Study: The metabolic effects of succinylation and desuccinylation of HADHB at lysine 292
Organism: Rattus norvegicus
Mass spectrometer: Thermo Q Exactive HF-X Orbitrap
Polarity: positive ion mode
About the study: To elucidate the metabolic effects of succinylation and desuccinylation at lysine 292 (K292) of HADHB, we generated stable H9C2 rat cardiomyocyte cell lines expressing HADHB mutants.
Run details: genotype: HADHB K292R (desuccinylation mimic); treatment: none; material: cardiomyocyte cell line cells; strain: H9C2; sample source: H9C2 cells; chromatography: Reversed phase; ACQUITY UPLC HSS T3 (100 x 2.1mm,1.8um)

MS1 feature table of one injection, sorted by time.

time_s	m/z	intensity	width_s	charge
126	260.157	1.2e6	5	-
126	332.931	1.1e6	6	-
127	307.172	1.1e6	4	-
127	351.199	9.1e5	3	-
127	112.896	8.8e5	22	-
127	169.086	7.7e5	22	-
127	90.009	7.5e5	4	-
128	354.536	1.9e6	4	3
128	186.136	1.9e6	3	-
128	309.663	1.5e6	5	-
128	233.149	1.4e6	4	-
128	353.446	7.6e5	5	-
129	391.232	5.3e6	5	2
129	425.999	1.6e6	5	-
129	279.196	1.5e6	7	-
129	316.835	1.4e6	4	-
129	131.534	1.1e6	18	-
129	443.907	9.4e5	7	3
129	612.182	8.0e5	22	-
129	203.139	3.8e6	7	-
129	504.265	2.4e6	5	2
129	268.998	8.1e5	21	-
129	274.092	7.9e5	4	-
130	539.291	3.3e6	4	3
130	197.460	2.7e6	9	-
130	346.544	2.0e6	3	-
130	336.514	1.8e6	6	3
130	186.467	9.7e5	5	-
130	171.064	9.4e5	22	-
130	215.126	7.4e5	7	-
131	716.305	2.2e6	4	-
131	370.867	1.7e6	5	3
131	419.741	1.3e6	4	-
131	97.076	1.3e6	5	-
131	112.100	1.2e6	5	-
131	256.147	9.9e5	5	-
132	392.147	2.0e6	12	-
132	154.122	2.0e6	9	-
132	152.995	8.9e5	23	-
132	274.176	1.7e6	19	-
132	243.183	1.6e6	3	-
132	258.663	1.5e6	6	-
132	297.652	1.4e6	4	-
132	142.123	1.1e6	28	-
132	115.095	1.0e6	24	-
132	251.047	7.8e5	10	-
133	233.636	5.2e6	5	-
133	223.020	1.4e6	7	-
133	279.686	1.4e6	5	-
133	385.746	1.4e6	5	-
133	251.000	1.2e6	28	-
133	111.092	1.2e6	10	-
134	169.133	3.5e6	9	-
134	216.791	3.0e6	8	-
134	233.877	2.3e6	6	-
134	429.239	2.3e6	4	-
134	108.045	1.5e6	29	-
134	98.061	1.3e6	20	-
134	324.069	1.1e6	5	-
135	149.112	8.4e6	6	-
135	89.507	8.0e6	172	-
135	111.044	5.6e6	9	-
135	118.073	1.9e6	7	-
135	293.705	1.8e6	4	-
135	162.110	1.7e6	7	-
135	135.101	1.4e6	5	-
135	110.016	7.5e5	4	-
135	137.112	8.9e6	6	-
135	147.099	8.9e6	6	-
135	123.097	7.9e6	5	-
135	173.079	7.8e6	6	-
135	121.084	6.7e6	6	-
135	174.085	6.2e6	6	-
135	270.135	5.9e6	5	-
135	190.084	4.4e6	4	-
135	145.084	4.2e6	6	-
135	134.090	3.7e6	5	-
135	254.092	2.5e6	7	-
135	95.080	2.1e6	5	-
135	244.166	2.0e6	4	-
135	140.144	1.6e6	7	-
135	152.128	1.1e6	7	-
136	414.218	1.0e7	4	1
136	227.078	9.0e6	6	-
136	157.084	6.1e6	12	-
136	376.551	5.0e6	4	3
136	208.116	3.6e6	5	-
136	229.155	3.3e6	14	-
136	133.084	2.7e6	6	-
136	120.076	2.1e6	11	-
136	172.073	2.1e6	4	-
136	610.187	1.9e6	30	1
136	186.995	1.7e6	47	-
136	350.955	1.6e6	6	-
136	96.045	1.5e6	42	-
136	290.515	1.4e6	7	-
136	221.092	1.0e6	9	-
137	130.065	4.9e6	7	-
137	117.057	4.4e6	10	-
137	143.073	4.4e6	7	-
137	217.461	4.1e6	3	-
137	142.065	3.3e6	4	-
137	119.069	2.7e6	10	-
137	115.055	2.6e6	6	-
137	409.187	2.4e6	4	-
137	327.511	2.1e6	11	3
137	94.073	1.7e6	4	-
137	249.061	1.6e6	6	-
137	536.298	1.4e6	7	-
137	295.165	1.3e6	3	-
137	124.076	1.2e6	13	-
137	153.011	1.2e6	35	-
137	187.065	1.1e6	31	-
137	129.066	1.0e6	23	-
138	170.060	8.8e6	6	1
138	91.055	4.9e6	6	-
138	160.076	2.5e6	4	-
138	324.189	1.7e6	4	-
138	335.279	1.0e6	36	-
138	350.705	2.1e6	7	-
138	247.165	1.3e6	4	-
138	203.223	9.9e5	3	-
138	141.984	8.5e5	3	-
139	401.252	4.6e6	5	-
139	944.140	4.2e6	4	3
139	231.170	3.8e6	6	-
139	484.744	2.9e6	4	2
139	682.348	1.6e6	5	-
139	82.066	8.9e5	59	-
140	86.097	6.1e6	13	-
140	529.027	3.1e6	5	2
140	97.992	2.6e6	178	-
140	90.092	2.3e6	244	-
140	474.292	1.4e6	3	-
140	236.665	1.4e6	4	-
140	93.602	1.1e6	13	-
140	118.047	7.4e5	8	-
140	529.275	3.6e6	4	-
140	112.076	3.1e6	7	-
140	82.538	1.8e6	26	-
140	369.205	1.8e6	4	-
140	536.165	1.6e6	112	-
140	124.039	1.3e6	22	-
141	618.565	5.7e6	5	2
141	410.106	5.3e6	7	-
141	222.029	1.3e6	6	-
141	115.039	8.2e5	30	-
142	91.055	7.7e6	6	-
142	273.169	7.1e6	5	2
142	593.553	4.1e6	4	-
142	137.015	3.1e6	5	-
142	494.011	2.4e6	4	-
142	202.022	2.4e6	4	-
142	619.317	2.2e6	4	-
142	493.761	2.2e6	4	2
142	143.007	2.1e6	4	-
142	204.995	1.8e6	158	-
142	222.650	1.7e6	4	-
142	95.044	1.7e6	4	-
142	152.995	1.4e6	18	-
142	142.086	1.4e6	13	-
142	501.267	1.3e6	4	-
142	824.742	1.2e6	4	-
142	102.047	1.1e6	4	-
142	196.169	1.1e6	4	-
142	102.059	1.1e6	4	-
142	155.039	1.1e6	5	-
142	520.140	9.9e5	19	-
142	139.012	9.6e5	3	-
142	152.071	7.5e5	25	-
143	98.513	8.5e6	161	-
143	618.813	7.7e6	4	-
143	256.176	6.9e6	6	-
143	141.010	6.2e6	5	-
143	320.167	5.5e6	4	2
143	561.534	4.3e6	5	-
143	564.294	4.0e6	5	2
143	593.801	3.4e6	4	-
143	593.297	2.6e6	6	-
143	241.074	2.0e6	5	-
143	130.492	1.9e6	90	-
143	277.105	1.9e6	5	-
143	244.012	1.6e6	6	-
143	496.504	1.4e6	6	-
143	103.055	1.2e6	4	-
143	594.050	1.2e6	5	-
143	251.000	1.2e6	22	-
143	152.016	1.1e6	47	-
143	210.010	1.1e6	29	-
143	157.122	9.7e5	32	-
143	217.180	9.4e5	61	-
143	167.999	9.4e5	27	-
143	182.081	9.2e5	25	-
143	112.051	8.9e5	102	-
143	80.050	9.5e6	29	1
143	561.285	4.8e6	5	2
143	497.277	2.0e6	4	-
143	272.178	1.4e6	4	-
143	121.028	1.3e6	19	-
143	331.199	1.2e6	6	-
